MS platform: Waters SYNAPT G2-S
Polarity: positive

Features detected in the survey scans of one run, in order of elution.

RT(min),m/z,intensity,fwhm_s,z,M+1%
9.66,207.9884,1.1e3,15,-,-
9.66,162.4990,6.9e2,16,-,-
9.66,431.1384,5.5e2,15,-,-
9.72,162.4704,1.3e3,33,-,-
9.72,162.3104,1.1e3,23,-,-
9.72,162.3435,1.1e3,16,-,-
9.72,162.4388,1.1e3,28,-,-
9.72,162.3818,1.1e3,20,-,-
9.72,162.0911,9.7e2,23,-,-
9.72,346.3091,6.0e2,190,-,-
9.72,162.5134,5.4e2,20,-,-
9.72,282.1346,4.6e2,20,-,-
9.80,537.1628,5.7e2,72,-,-
9.80,400.9847,4.4e2,53,-,-
9.86,371.1097,1.5e3,16,-,-
9.86,284.3307,1.4e3,129,-,-
9.86,763.2167,1.2e3,203,-,-
9.86,303.1620,1.1e3,20,-,-
9.86,178.1075,8.5e2,21,-,-
9.86,114.0661,8.3e2,32,-,-
9.86,371.2273,4.9e2,65,-,-
9.86,182.1897,3.4e2,48,-,-
9.86,306.3051,3.3e2,89,-,-
9.86,109.0758,3.0e2,23,-,-
9.93,187.1446,5.0e2,110,-,-
9.93,221.0846,4.8e2,125,-,-
9.93,371.0626,4.7e2,81,-,-
9.93,407.3371,4.1e2,56,-,-
9.93,185.0933,3.9e2,33,-,-
9.93,381.2499,3.8e2,36,-,-
9.93,307.0434,3.3e2,33,-,-
9.93,195.1850,3.2e2,69,-,-
9.93,489.0526,3.2e2,48,-,-
9.93,200.1277,3.0e2,28,-,-
9.99,760.5843,3.7e2,41,-,-
9.99,290.1765,3.6e2,28,-,-
9.99,255.1347,3.2e2,23,-,-
10.07,407.0114,1.5e3,15,-,-
10.07,559.0887,1.5e3,15,-,-
10.07,191.0409,1.5e3,15,-,-
10.07,104.0708,1.3e3,15,-,-
10.07,375.0638,1.2e3,15,-,-
10.07,184.0904,1.1e3,40,-,-
10.07,189.1599,7.9e2,57,-,-
10.07,417.0341,4.7e2,157,-,-
10.07,115.0505,4.3e2,25,-,-
10.07,209.0106,4.2e2,36,-,-
10.07,241.2345,3.8e2,49,-,-
10.07,313.1853,2.8e2,33,-,-
10.13,130.0863,1.0e3,36,-,-
10.13,186.1061,1.0e3,45,-,-
10.13,111.0555,9.0e2,20,-,-
10.13,230.0957,7.7e2,36,-,-
10.13,228.0995,6.5e2,15,-,-
10.13,311.1798,5.1e2,33,-,-
10.13,342.0174,5.0e2,141,-,-
10.13,204.0867,4.8e2,17,-,-
10.13,506.2746,3.9e2,45,-,-
10.13,371.3250,3.6e2,41,-,-
10.13,105.0339,3.4e2,28,-,-
10.19,177.1102,1.5e3,28,-,-
10.19,209.1728,1.2e3,93,-,-
10.19,170.1293,8.2e2,20,-,-
10.19,327.2008,6.5e2,45,-,-
10.19,283.1748,5.4e2,138,-,-
10.19,296.2944,5.3e2,32,-,-
10.19,340.1959,4.5e2,45,-,-
10.19,556.4431,4.3e2,52,-,-
10.19,138.0550,4.2e2,36,-,-
10.19,512.4161,4.2e2,69,-,-
10.19,180.9998,3.9e2,25,-,-
10.19,159.1142,3.9e2,40,-,-
10.19,348.3251,3.8e2,57,-,-
10.19,138.9518,3.7e2,36,-,-
10.19,324.3261,3.7e2,41,-,-
10.19,296.1694,2.9e2,17,-,-
10.19,128.0704,2.5e2,28,-,-
10.27,156.9619,1.4e3,23,-,-
10.27,216.0142,1.1e3,17,-,-
10.27,144.0478,8.0e2,32,-,-
10.27,663.8495,8.0e2,15,-,-
10.27,209.1640,7.7e2,73,-,-
10.27,613.1799,7.6e2,138,-,-
10.27,205.0349,7.3e2,20,-,-
10.27,116.0705,7.2e2,20,-,-
10.27,357.0675,7.1e2,48,-,-
10.27,309.2181,6.8e2,49,-,-
10.27,323.1950,6.5e2,17,-,-
10.27,837.2263,6.3e2,21,1,81
10.27,229.1190,6.3e2,23,-,-
10.27,326.9654,6.2e2,267,-,-
10.27,401.2364,5.7e2,105,-,-
10.27,285.3361,5.5e2,20,-,-
10.27,138.0913,5.3e2,33,-,-
10.27,172.1337,5.2e2,36,-,-
10.27,682.3881,5.1e2,17,-,-
10.27,149.0597,5.0e2,40,-,-
10.27,343.0167,4.9e2,73,-,-
10.27,252.1948,4.8e2,23,-,-
10.27,177.0034,4.5e2,20,-,-
10.27,294.2060,4.3e2,32,-,-
10.27,178.1436,4.2e2,105,-,-
10.27,103.9555,3.9e2,41,-,-
10.27,268.9779,3.6e2,73,-,-
10.27,111.0675,3.3e2,20,-,-
10.27,225.1956,3.3e2,36,-,-
10.27,119.0877,3.1e2,23,-,-
10.33,356.0700,1.3e3,60,-,-
10.33,160.9014,1.1e3,25,-,-
10.33,663.4514,8.5e2,53,-,-
10.33,255.0912,8.3e2,88,-,-
10.33,297.2152,5.7e2,36,-,-
10.33,214.2522,5.1e2,32,-,-
10.33,280.0963,4.8e2,56,-,-
10.33,237.1967,4.7e2,25,-,-
10.33,380.1538,4.7e2,33,-,-
10.33,204.1154,4.5e2,36,-,-
10.33,192.1385,4.5e2,254,-,-
10.33,512.4095,4.0e2,23,-,-
10.33,354.2856,3.2e2,65,-,-
10.33,152.1077,3.0e2,25,-,-
10.33,368.4238,2.8e2,60,-,-
10.41,145.0972,9.1e2,37,-,-
10.41,429.2438,5.5e2,40,-,-
10.46,200.0410,9.9e2,32,-,-
10.46,308.1845,9.2e2,70,-,-
10.46,207.0304,7.7e2,13,-,-
10.46,423.2191,5.7e2,41,-,-
10.46,335.1667,5.2e2,48,-,-
10.46,215.1267,4.2e2,61,-,-
10.46,459.4717,3.8e2,53,-,-
10.54,273.1671,1.4e3,60,-,-
10.54,217.1543,1.2e3,12,-,-
10.54,356.8544,1.0e3,15,-,-
10.54,493.3851,4.0e2,40,-,-
10.60,261.1299,1.5e3,33,-,-
10.60,315.1803,3.1e2,33,-,-
10.66,394.9893,1.4e3,15,-,-
10.66,376.1955,1.3e3,24,-,-
10.66,198.9946,1.2e3,15,-,-
10.66,203.1391,1.2e3,15,-,-
10.66,305.0840,1.2e3,20,-,-
10.66,360.1226,1.0e3,24,-,-
10.66,379.1926,6.8e2,53,-,-
10.66,365.2747,6.7e2,33,-,-
10.66,800.2389,4.8e2,41,-,-
10.66,786.6076,3.3e2,35,-,-
10.74,363.0881,1.4e3,17,-,-
10.74,283.0189,1.3e3,17,-,-
10.74,180.0865,9.9e2,17,-,-
10.74,109.0288,9.5e2,17,-,-
10.74,386.1204,8.2e2,20,-,-
10.74,367.1946,6.3e2,28,-,-
10.74,800.2507,5.9e2,48,-,-
10.74,613.1862,5.2e2,48,-,-
10.74,349.1836,3.9e2,52,-,-
10.74,231.0823,3.2e2,32,-,-
10.80,762.2263,1.2e3,21,-,-
10.80,335.1273,6.8e2,28,-,-
10.80,250.1287,6.1e2,57,-,-
10.80,116.0707,4.9e2,17,-,-
10.80,467.2456,4.7e2,53,-,-
10.80,473.3437,2.9e2,44,-,-
10.88,178.0589,1.0e3,45,-,-
10.88,266.9996,9.5e2,17,-,-
10.88,343.2951,6.4e2,93,-,-
10.94,305.1570,1.0e3,52,-,-
10.94,203.0523,9.3e2,40,-,-
10.94,413.2646,8.9e2,88,-,-
10.94,801.2461,5.2e2,37,-,-
10.94,429.3171,4.1e2,32,-,-
10.94,337.1068,4.1e2,44,-,-
10.94,237.1623,3.7e2,37,-,-
10.94,430.0874,3.2e2,45,-,-
11.02,237.1947,5.7e2,77,-,-
11.02,371.0626,4.4e2,158,-,-
11.02,181.1338,3.3e2,90,-,-
11.07,331.2089,1.1e3,52,-,-
11.07,103.9556,8.5e2,20,-,-
11.07,335.1221,5.6e2,20,-,-
11.07,173.0787,5.4e2,65,-,-
11.07,307.0489,5.1e2,28,-,-
11.07,238.1804,5.0e2,32,-,-
11.07,393.2956,4.0e2,40,-,-
11.07,615.1753,3.7e2,24,-,-
11.07,503.1044,3.7e2,48,-,-
11.13,124.0870,1.4e3,158,-,-
11.13,340.1604,1.2e3,20,-,-
11.13,787.6569,6.6e2,25,-,-
11.13,195.1137,5.0e2,145,-,-
11.13,371.1007,4.5e2,90,-,-
11.13,209.9153,4.3e2,37,-,-
11.13,153.8601,3.1e2,24,-,-
11.13,182.0817,2.6e2,28,-,-
11.21,721.4985,1.3e3,126,-,-
11.21,536.1633,9.1e2,347,-,-
11.21,751.2352,6.0e2,97,-,-
11.21,370.1984,5.9e2,17,-,-
11.21,354.2837,3.9e2,65,-,-
11.21,324.9861,3.8e2,41,-,-
